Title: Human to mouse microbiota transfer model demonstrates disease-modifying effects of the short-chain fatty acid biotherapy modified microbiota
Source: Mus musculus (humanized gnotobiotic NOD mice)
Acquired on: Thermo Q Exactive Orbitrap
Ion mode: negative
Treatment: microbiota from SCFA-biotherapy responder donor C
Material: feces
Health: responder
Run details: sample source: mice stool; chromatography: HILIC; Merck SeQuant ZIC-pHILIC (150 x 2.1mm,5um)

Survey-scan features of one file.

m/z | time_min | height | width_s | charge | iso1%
394.114 | 5.99 | 4.3e5 | 17 | - | -
353.087 | 5.99 | 3.7e5 | 22 | - | -
335.078 | 5.99 | 3.7e5 | 25 | - | -
305.067 | 5.99 | 3.7e5 | 23 | - | -
351.108 | 5.99 | 3.5e5 | 51 | - | -
123.009 | 5.99 | 3.4e5 | 7 | - | -
216.088 | 5.99 | 3.3e5 | 54 | - | -
283.062 | 5.99 | 3.2e5 | 36 | - | -
340.103 | 5.99 | 3.1e5 | 35 | - | -
249.042 | 5.99 | 3.0e5 | 12 | - | -
276.054 | 5.99 | 3.0e5 | 18 | - | -
303.072 | 5.99 | 2.8e5 | 25 | - | -
310.129 | 5.99 | 2.7e5 | 17 | - | -
219.124 | 5.99 | 2.6e5 | 25 | - | -
172.098 | 5.99 | 2.5e5 | 6 | - | -
305.087 | 5.99 | 2.2e5 | 29 | - | -
231.087 | 5.99 | 2.2e5 | 42 | - | -
165.019 | 5.99 | 2.1e5 | 8 | - | -
131.071 | 6.00 | 1.5e6 | 15 | - | -
294.098 | 6.00 | 1.1e6 | 88 | - | -
270.049 | 6.00 | 9.7e5 | 43 | - | -
151.040 | 6.00 | 7.8e5 | 63 | - | -
192.067 | 6.00 | 6.6e5 | 44 | - | -
405.049 | 6.00 | 6.6e5 | 55 | - | -
243.051 | 6.00 | 6.5e5 | 15 | - | -
240.060 | 6.00 | 5.1e5 | 40 | - | -
254.066 | 6.00 | 5.0e5 | 44 | - | -
181.051 | 6.00 | 4.6e5 | 42 | - | -
266.067 | 6.00 | 4.5e5 | 29 | - | -
164.035 | 6.00 | 3.6e5 | 58 | - | -
152.035 | 6.00 | 3.4e5 | 15 | - | -
236.092 | 6.00 | 2.8e5 | 42 | - | -
197.082 | 6.00 | 2.8e5 | 32 | - | -
274.073 | 6.00 | 2.8e5 | 21 | - | -
199.108 | 6.00 | 2.7e5 | 9 | - | -
283.025 | 6.00 | 2.5e5 | 40 | - | -
206.046 | 6.00 | 2.4e5 | 45 | - | -
187.097 | 6.00 | 2.3e5 | 24 | - | -
205.051 | 6.00 | 2.2e5 | 10 | - | -
167.071 | 6.00 | 2.2e5 | 35 | - | -
